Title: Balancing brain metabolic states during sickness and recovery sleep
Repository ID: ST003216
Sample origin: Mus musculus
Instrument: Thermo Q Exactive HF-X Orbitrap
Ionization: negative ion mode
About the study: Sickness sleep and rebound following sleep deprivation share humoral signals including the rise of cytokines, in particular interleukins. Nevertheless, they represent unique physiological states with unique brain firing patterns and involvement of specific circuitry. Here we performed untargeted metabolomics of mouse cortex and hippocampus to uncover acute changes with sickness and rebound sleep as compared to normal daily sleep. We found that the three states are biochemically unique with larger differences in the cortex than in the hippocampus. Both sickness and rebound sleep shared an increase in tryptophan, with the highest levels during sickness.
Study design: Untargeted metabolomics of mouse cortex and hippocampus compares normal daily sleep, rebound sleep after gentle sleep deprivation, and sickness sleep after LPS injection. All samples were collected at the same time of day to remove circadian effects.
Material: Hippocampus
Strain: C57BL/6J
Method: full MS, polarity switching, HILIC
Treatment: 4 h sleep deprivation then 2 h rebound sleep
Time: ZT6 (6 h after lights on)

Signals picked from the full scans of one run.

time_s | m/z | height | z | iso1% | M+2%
497 | 73.029 | 2.1e6 | 1 | 5 | -
497 | 115.040 | 2.0e6 | - | - | -
497 | 105.056 | 1.6e6 | - | - | -
497 | 111.020 | 5.0e5 | - | - | -
497 | 159.030 | 4.7e5 | - | - | -
497 | 127.040 | 4.5e5 | - | - | -
497 | 100.004 | 2.9e5 | - | - | -
499 | 121.029 | 4.4e6 | - | - | -
499 | 174.957 | 3.9e6 | - | - | -
499 | 161.045 | 3.6e6 | - | - | -
499 | 101.024 | 2.6e6 | - | - | -
499 | 97.029 | 2.4e6 | - | - | -
499 | 175.019 | 1.9e6 | - | - | -
499 | 75.009 | 1.8e6 | - | - | -
499 | 131.035 | 1.7e6 | - | - | -
499 | 99.009 | 1.6e6 | - | - | -
499 | 117.019 | 1.3e6 | - | - | -
499 | 83.014 | 1.0e6 | - | - | -
499 | 139.004 | 9.7e5 | - | - | -
499 | 151.040 | 9.1e5 | - | - | -
499 | 109.029 | 9.0e5 | - | - | -
499 | 137.024 | 8.4e5 | - | - | -
499 | 175.042 | 8.2e5 | - | - | -
499 | 95.014 | 7.5e5 | - | - | -
499 | 172.901 | 6.9e5 | - | - | -
499 | 145.051 | 6.6e5 | - | - | -
499 | 372.031 | 5.4e5 | - | - | -
499 | 135.045 | 4.8e5 | - | - | -
499 | 288.120 | 4.7e5 | - | - | -
499 | 111.045 | 3.8e5 | - | - | -
499 | 167.035 | 3.5e5 | - | - | -
499 | 154.999 | 3.3e5 | - | - | -
499 | 149.045 | 3.3e5 | - | - | -
499 | 123.045 | 3.1e5 | - | - | -
499 | 86.001 | 3.0e5 | - | - | -
500 | 157.123 | 4.1e6 | - | - | -
500 | 138.019 | 3.5e6 | - | - | -
500 | 373.039 | 2.2e6 | 1 | 26 | 70
500 | 156.946 | 1.6e6 | - | - | -
500 | 253.002 | 1.4e6 | - | - | -
500 | 348.933 | 1.2e6 | - | - | -
500 | 350.931 | 1.1e6 | - | - | -
500 | 386.113 | 8.2e5 | - | - | -
500 | 175.037 | 6.4e5 | - | - | -
500 | 127.003 | 6.2e5 | - | - | -
500 | 174.899 | 6.1e5 | - | - | -
500 | 356.976 | 4.1e5 | - | - | -
500 | 389.013 | 3.4e5 | - | - | -
500 | 350.989 | 3.1e5 | - | - | -
501 | 350.049 | 1.7e6 | - | - | -
501 | 421.079 | 1.6e6 | 1 | 19 | -
501 | 393.048 | 1.1e6 | 1 | 14 | -
501 | 423.095 | 7.7e5 | 1 | 20 | -
501 | 189.004 | 5.8e5 | - | - | -
501 | 257.007 | 5.4e5 | - | - | -
501 | 572.080 | 4.8e5 | - | - | -
501 | 391.032 | 4.0e5 | - | - | -
501 | 72.993 | 3.8e5 | - | - | -
501 | 393.013 | 3.5e5 | - | - | -
501 | 375.002 | 3.1e5 | - | - | -
501 | 217.003 | 2.9e5 | - | - | -
502 | 358.046 | 3.1e6 | 1 | 17 | 52
502 | 106.041 | 1.1e6 | - | - | -
502 | 322.021 | 1.0e6 | - | - | -
502 | 127.004 | 5.1e5 | - | - | -
502 | 420.083 | 4.8e5 | - | - | -
502 | 321.013 | 4.7e5 | - | - | -
502 | 263.071 | 4.5e5 | - | - | -
502 | 234.991 | 4.3e5 | - | - | -
502 | 239.077 | 3.2e5 | - | - | -
502 | 299.971 | 2.9e5 | - | - | -
503 | 335.095 | 1.6e6 | - | - | -
503 | 437.020 | 5.7e5 | - | - | -
503 | 299.032 | 3.4e5 | - | - | -
504 | 175.020 | 3.3e6 | 1 | 10 | -
504 | 175.007 | 2.9e6 | 1 | 6 | -
504 | 175.044 | 1.9e6 | 1 | 9 | -
504 | 271.004 | 1.8e6 | - | - | -
504 | 123.061 | 1.5e6 | - | - | -
504 | 174.352 | 4.8e5 | - | - | -
504 | 175.701 | 4.4e5 | - | - | -
504 | 201.021 | 4.2e5 | - | - | -
504 | 86.001 | 4.1e5 | - | - | -
505 | 121.029 | 4.3e6 | - | - | -
505 | 101.061 | 4.3e6 | - | - | -
505 | 79.957 | 2.1e6 | - | - | -
505 | 71.014 | 1.5e6 | - | - | -
505 | 299.054 | 6.4e5 | - | - | -
505 | 175.066 | 4.6e5 | - | - | -
505 | 207.014 | 3.7e5 | - | - | -
506 | 219.175 | 3.1e6 | - | - | -
506 | 171.006 | 1.8e6 | - | - | -
506 | 124.018 | 1.6e6 | - | - | -
506 | 123.995 | 1.3e6 | - | - | -
506 | 254.698 | 4.7e5 | - | - | -
506 | 403.556 | 3.4e5 | - | - | -
508 | 78.959 | 7.9e5 | - | - | -
509 | 157.123 | 3.9e6 | - | - | -
509 | 84.009 | 1.6e6 | - | - | -
509 | 81.953 | 4.3e5 | - | - | -
